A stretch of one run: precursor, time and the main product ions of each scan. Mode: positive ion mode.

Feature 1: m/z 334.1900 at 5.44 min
++++ >60%: 316.2690, 317.2336 | +++ 25-60%: 97.0837, 171.1407, 299.1976 | ++ 5-25%: 99.1301, 101.0934, 109.0794, 111.1360, 113.0816, 115.1132, 123.1287, 125.1445, 131.0423, 141.1096, 149.1128, 155.1599, 165.0917, 167.0917, 183.1855, 185.1828, 187.2372, 199.0847, 204.1965, 241.2262, 243.2121, 257.2570, 274.1768, 288.3243, 298.2650, 302.2521, 315.2263 | + <5%: 127.1235, 225.1617, 259.2859, 276.2804

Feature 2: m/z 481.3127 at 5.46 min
++++ >60%: 123.0803 | +++ 25-60%: 97.0648, 99.0441, 101.0598, 121.1011, 157.1221, 181.1221 | ++ 5-25%: 95.0854, 107.0854, 111.0809, 113.0600, 115.0753, 123.1160, 137.0957, 138.1275, 139.1119, 140.1433, 141.0910, 153.0916, 156.1370, 157.0869, 179.1051, 181.0832, 193.0831, 195.0989, 215.1272, 237.1094, 251.1242, 291.1494, 293.1334, 309.1329, 309.1673, 349.1923, 351.1778, 407.2028, 423.2314

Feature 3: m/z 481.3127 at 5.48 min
++++ >60%: 405.2774, 423.3324 | ++ 5-25%: 123.1489, 157.0633, 181.1353, 215.0766, 369.3067, 371.4153, 387.4088, 421.3335, 449.2560, 463.3709, 464.2799 | + <5%: 141.1720, 197.2295, 255.2702, 273.1968, 291.2554, 295.2739, 297.3096, 335.3412, 349.3566, 351.2572, 353.3690, 367.3053, 393.3365, 407.3737, 445.3504, 446.3029, 462.4010, 472.6812

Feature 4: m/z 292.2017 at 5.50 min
++++ >60%: 221.1983, 274.2232 | +++ 25-60%: 209.1615, 222.1898, 275.1891 | ++ 5-25%: 113.0756, 192.2238, 218.2594, 232.2288, 234.2278, 236.2275, 247.2848, 248.2608, 250.2893, 256.1876, 260.2371 | + <5%: 115.1163, 139.0294, 149.1885, 169.1758, 170.1366, 179.1532, 189.1201, 190.2420, 191.2052, 197.1813, 203.0954, 204.2205, 206.1625, 220.2278, 233.2859, 243.2543, 244.2064, 246.2905, 257.1874, 264.3008

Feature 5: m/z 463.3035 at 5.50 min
++++ >60%: 171.1489, 251.1603 | +++ 25-60%: 123.0808, 151.0732, 172.1529, 181.0226, 292.2027, 305.0997, 359.1896, 401.1877 | ++ 5-25%: 97.0645, 99.0439, 109.1003, 111.0438, 113.0594, 121.1009, 123.1165, 125.9777, 139.0725, 140.1429, 169.0852, 179.1043, 183.0982, 184.1689, 195.0988, 209.1141, 253.1399, 255.1179, 255.1374, 255.1552, 256.1225, 269.1387, 317.1369, 375.2168, 387.2350, 445.2739

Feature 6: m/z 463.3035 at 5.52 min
++++ >60%: 445.2692, 446.2146 | +++ 25-60%: 405.3400, 431.2857, 433.4001, 463.3041 | ++ 5-25%: 215.1258, 256.1595, 269.1831, 292.3284, 305.2150, 313.1446, 326.9528, 359.2411, 369.3650, 387.3416, 389.3046, 403.3216, 417.4634, 427.3662, 428.2887, 454.9127 | + <5%: 181.1753, 197.2135, 237.2927, 239.0759, 273.1983, 329.1864, 354.3973, 363.2887, 371.3367, 399.3281, 400.3530, 401.3350, 422.8066, 447.1797

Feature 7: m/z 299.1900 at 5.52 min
++++ >60%: 235.1692, 245.1533, 253.1796, 263.1638, 267.1703 | +++ 25-60%: 97.0649, 109.1012, 111.0441, 111.0806, 113.0599, 123.1167, 125.0961, 127.0751, 135.0802, 137.0961, 138.1275, 149.0596, 153.0908, 155.1067, 167.1044, 169.1326, 201.1599, 217.1582, 281.1730 | ++ 5-25%: 98.9840, 101.0599, 109.0647, 123.0805, 156.1379, 163.0394, 169.0862, 171.1017, 181.0837, 183.0623, 193.1587, 199.0963

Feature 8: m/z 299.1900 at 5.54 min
++++ >60%: 281.1562 | +++ 25-60%: 253.1782 | ++ 5-25%: 169.1161, 171.1653, 199.1081, 211.1565, 225.2161, 239.0949, 263.1846, 267.1407, 282.1437 | + <5%: 138.1197, 153.0494, 167.0931, 183.0490, 193.1307, 207.1667, 221.2543, 223.1534, 227.1564, 235.2267, 241.1244, 243.1120, 257.1919, 265.2248, 271.2445

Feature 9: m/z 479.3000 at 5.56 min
++++ >60%: 421.3209, 461.3353, 479.2981 | +++ 25-60%: 385.2628, 447.2541, 462.3844 | ++ 5-25%: 123.0145, 155.0559, 193.1043, 213.1698, 253.1637, 265.2489, 297.2730, 309.2446, 347.2492, 365.6604, 367.3317, 369.1754, 391.2952, 402.7741, 403.4214, 404.2890, 405.3314, 409.2006, 419.3883, 420.3423, 422.3774, 432.3329, 443.4042, 444.3511, 446.3706, 460.5468, 470.4124 | + <5%: 267.2260, 269.1166, 375.2993

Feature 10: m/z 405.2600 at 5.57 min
++++ >60%: 97.0648, 123.0803, 140.1431, 358.2462 | +++ 25-60%: 91.0542, 99.0440, 105.0697, 109.0649, 111.0435, 113.0595, 115.0758, 121.1008, 123.0418, 123.1163, 137.0963, 139.0748, 149.0587, 151.0725, 163.0715, 163.1113, 167.1038, 197.1160, 292.2020, 304.1995, 316.2010, 387.2624 | ++ 5-25%: 137.0248, 147.0644, 173.0496, 173.1306, 173.7840, 183.0636, 191.1048, 233.1494, 251.8273, 265.8477

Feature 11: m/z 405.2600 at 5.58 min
++++ >60%: 387.2472 | +++ 25-60%: 292.2044, 347.2187, 360.2875, 373.2712, 388.3037 | ++ 5-25%: 182.9660, 197.0875, 237.1585, 247.0739, 251.2330, 255.3059, 271.2135, 273.1226, 287.1624, 291.2263, 293.2400, 303.2453, 305.2297, 307.0394, 311.1988, 316.2988, 329.2840, 330.3039, 331.2651, 332.3057, 345.2641, 359.2001, 361.2239, 369.2491, 370.2737, 372.4180, 374.2527, 377.3445, 386.4597 | + <5%: 235.2079

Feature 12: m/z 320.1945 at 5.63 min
++++ >60%: 302.2182, 303.1474 | +++ 25-60%: 237.1262 | ++ 5-25%: 113.0383, 125.1438, 157.0895, 185.1191, 195.1559, 227.1668, 245.1478, 246.1724, 249.1818, 262.2689, 267.2059, 285.2406, 288.2060, 301.2856 | + <5%: 123.0615, 275.2461, 284.1698

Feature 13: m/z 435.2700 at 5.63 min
++++ >60%: 143.1178 | +++ 25-60%: 98.9842, 221.1507, 233.1505, 293.1831 | ++ 5-25%: 102.1279, 139.0724, 151.0724, 155.1178, 183.0989, 195.0991, 209.1505, 210.9499, 276.1548, 281.1828 | + <5%: 123.0804, 123.1171, 140.1431, 155.0703, 212.9477, 263.1756, 265.1763, 277.1934, 292.2014, 336.1875, 417.2773

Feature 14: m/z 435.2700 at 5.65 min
++++ >60%: 265.2496, 281.2067, 293.3102, 403.2593, 417.3198 | +++ 25-60%: 143.1247, 253.1885, 323.0251, 365.2773, 371.3536, 375.3095, 377.3044, 418.2893 | ++ 5-25%: 183.1971, 209.2525, 210.9273, 215.2390, 221.1370, 227.1779, 233.2864, 237.2479, 287.1092, 315.2691, 321.1705, 325.0656, 347.3725, 361.3081, 363.3868, 378.3884, 390.3919, 391.2728, 392.3526, 399.3348, 400.2432, 405.4132, 416.4408

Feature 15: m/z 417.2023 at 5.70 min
++++ >60%: 399.2692 | +++ 25-60%: 315.1906, 329.1874, 385.2258, 398.3203, 400.1991 | ++ 5-25%: 123.1138, 197.1358, 213.1624, 216.2045, 225.2441, 227.2436, 255.2087, 265.0110, 269.1552, 271.1683, 281.2346, 283.2145, 285.2514, 327.2307, 328.1630, 342.3488, 343.2328, 347.2999, 353.1693, 355.2123, 357.2551, 359.3105, 371.2350, 372.3382, 373.2747, 381.1945, 382.2509, 383.3417, 384.3749, 408.8063

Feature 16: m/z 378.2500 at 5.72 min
++++ >60%: 97.0649, 99.0441, 113.0595, 199.1220, 303.2000 | +++ 25-60%: 99.0803, 111.0809, 115.0750, 123.0800, 152.0711, 169.0844, 218.2320, 260.7319, 320.1841, 360.1776, 360.2199 | ++ 5-25%: 90.9714, 91.9523, 133.0856

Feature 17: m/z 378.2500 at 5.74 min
++++ >60%: 360.2725, 361.1902 | ++ 5-25%: 97.0945, 99.0706, 111.1238, 113.1517, 123.0429, 125.0754, 157.0139, 169.0608, 248.2350, 292.1718, 303.2375, 304.2920, 307.3821, 318.3018, 320.3142, 332.3371, 333.3363, 335.2858, 342.3461, 343.3258, 346.3732, 348.3681, 350.3795 | + <5%: 137.1418, 141.1570, 153.1872, 192.2030, 199.1536, 243.3045, 246.2225, 302.2253, 319.2982, 327.3387, 359.4346

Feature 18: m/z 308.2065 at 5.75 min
++++ >60%: 290.1684 | ++ 5-25%: 164.1407, 202.1984, 248.2005, 250.1550, 265.2642, 266.2174, 276.2095, 291.1187 | + <5%: 123.0645, 137.0224, 150.1440, 171.1490, 179.1286, 180.2124, 184.1598, 196.1868, 207.1432, 220.1235, 232.2047, 233.1639, 234.2071, 246.2455, 251.2574, 252.1119, 262.2685, 272.2340, 273.2233, 278.1656, 280.1659

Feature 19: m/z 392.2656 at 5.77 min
++++ >60%: 374.2816, 375.2276 | +++ 25-60%: 357.2575 | ++ 5-25%: 97.0917, 99.1230, 111.1151, 113.0605, 123.1022, 127.1165, 139.0927, 141.1817, 149.0649, 150.1215, 157.1475, 167.1217, 169.1348, 171.1271, 262.2497, 279.1519, 280.2090, 287.2193, 290.2174, 292.2816, 311.2677, 315.3206, 316.2657, 320.3487, 329.1113, 332.3586, 334.3311, 341.3729, 346.3473, 356.3487, 360.3217, 364.3828, 373.3888

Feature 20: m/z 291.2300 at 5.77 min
++++ >60%: 221.1504, 291.2286 | + <5%: 123.0801, 139.0723

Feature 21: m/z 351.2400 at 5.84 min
++++ >60%: 334.2550 | +++ 25-60%: 333.2413 | ++ 5-25%: 291.2557, 293.2132, 319.2000, 334.8595 | + <5%: 275.2041, 277.2665, 292.2029, 305.3566, 315.2566

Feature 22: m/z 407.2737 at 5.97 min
++++ >60%: 304.1669, 305.1465, 389.2556 | +++ 25-60%: 88.0623, 347.2020, 375.1086, 390.2017 | ++ 5-25%: 123.1101, 221.1334, 253.1570, 269.1678, 293.2112, 320.2431, 331.2468, 333.2891, 334.2215, 344.3013, 348.2658, 349.2058, 361.2867, 362.2780, 363.1968, 365.1587, 371.3127, 372.2151, 377.1198, 388.2850 | + <5%: 211.0979, 249.1855, 251.2517, 289.1821, 291.1263, 306.1754, 307.2212, 343.1886, 398.2266

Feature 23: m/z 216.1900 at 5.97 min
++++ >60%: 163.1478, 181.1582 | +++ 25-60%: 198.1847 | ++ 5-25%: 97.0648, 97.1011, 107.0854, 109.1010, 111.0804, 121.1009, 123.1165, 125.0958, 135.1165, 139.1113, 188.1148, 199.1686 | + <5%: 93.0697, 95.0851, 100.0755, 101.0594, 114.0912, 115.0751, 128.1068, 129.0909, 139.1481, 143.1061, 153.1272, 160.0835, 188.0797, 199.1329

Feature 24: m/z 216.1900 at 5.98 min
++++ >60%: 198.2173, 199.1636 | +++ 25-60%: 181.1582 | ++ 5-25%: 163.1468, 199.8202 | + <5%: 181.8045, 188.1561, 189.0772

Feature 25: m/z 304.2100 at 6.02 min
++++ >60%: 286.2130, 287.1534 | +++ 25-60%: 211.1122 | ++ 5-25%: 112.9582, 125.0568, 127.0477, 169.1651, 173.9071, 183.2136, 185.1276, 229.1399, 230.2292, 237.2624, 244.0437, 246.2117, 251.1436, 257.2032, 258.2927, 259.1194, 268.2802, 269.1884, 272.2127, 276.1800 | + <5%: 138.9635, 155.0202, 188.2382, 190.1908, 208.1395, 212.0076, 215.1410, 216.2676, 227.2121, 228.2139, 233.2092, 245.2581, 248.1847

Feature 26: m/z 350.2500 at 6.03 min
++++ >60%: 292.2015 | +++ 25-60%: 140.1433, 266.1495 | ++ 5-25%: 106.8555, 110.8615, 125.0962, 149.0587, 250.0852, 270.3040, 319.1887, 330.1316, 332.2144

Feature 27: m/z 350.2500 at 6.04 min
++++ >60%: 292.1542, 332.2149 | +++ 25-60%: 333.2051 | ++ 5-25%: 140.1364, 164.1242, 196.1447, 234.1416, 250.1997, 266.2180, 287.2185, 290.2532, 293.1911, 313.9309, 315.2423, 318.2534, 335.3471 | + <5%: 141.1183, 149.1549, 183.1176, 193.2213, 203.1790, 220.0927, 221.9948, 238.2806, 251.1785, 252.2206, 254.2122, 265.3088, 273.1068, 274.2717, 276.2755, 301.2535, 304.1894, 305.2897, 308.1701, 319.1324

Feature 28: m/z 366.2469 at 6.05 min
++++ >60%: 321.1993 | +++ 25-60%: 296.1901 | ++ 5-25%: 101.0597, 123.0803, 138.0916, 151.0728, 226.1424, 251.1012, 295.1869, 320.1972, 330.2068, 348.2163 | + <5%: 99.0803, 109.9807, 127.0746, 128.0757, 152.0775, 152.1049, 162.1270, 164.1067, 179.1052, 213.1078, 220.1308, 233.1500, 234.1540, 257.7095, 265.1743, 266.1812, 278.1765, 293.2038, 304.2330, 308.2100, 310.0063, 319.0168, 336.3348, 348.2985

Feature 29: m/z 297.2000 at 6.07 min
++++ >60%: 196.1218, 265.2631, 279.2022 | +++ 25-60%: 237.2620, 253.2235 | ++ 5-25%: 102.0726, 169.1779, 197.0052, 219.2384, 221.2039, 223.2711, 227.2466, 239.2705, 251.1497, 267.3217, 280.3163 | + <5%: 123.1077, 137.0841, 138.1115, 139.0900, 151.1239, 157.0669, 163.1625, 167.1517, 179.1210, 181.1349, 183.1293, 193.2470, 199.1672, 209.2299, 213.1566, 233.1971, 235.2224, 254.3205, 266.0386, 269.1098

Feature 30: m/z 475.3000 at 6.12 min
++++ >60%: 457.3098 | +++ 25-60%: 387.2841, 417.3217, 443.2176, 458.3054 | ++ 5-25%: 253.1664, 255.1616, 267.2028, 269.1678, 271.1329, 285.2135, 289.1702, 313.1722, 327.1898, 329.2140, 343.2836, 345.3664, 359.2127, 361.1347, 363.2668, 374.2449, 375.2200, 383.3519, 399.3523, 401.3314, 405.1595, 412.3277, 415.3456, 416.3712, 419.3506, 429.3156, 431.3221, 439.3177, 440.2428, 456.4474, 466.6650

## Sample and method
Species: Homo sapiens
MS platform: LTQ Orbitrap Velos
Study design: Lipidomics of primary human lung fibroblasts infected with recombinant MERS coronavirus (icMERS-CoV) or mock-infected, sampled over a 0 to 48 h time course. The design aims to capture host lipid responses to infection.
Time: 24 h
Material: primary lung fibroblasts
Method: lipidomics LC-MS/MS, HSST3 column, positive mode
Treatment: icMERS-CoV infection
Study: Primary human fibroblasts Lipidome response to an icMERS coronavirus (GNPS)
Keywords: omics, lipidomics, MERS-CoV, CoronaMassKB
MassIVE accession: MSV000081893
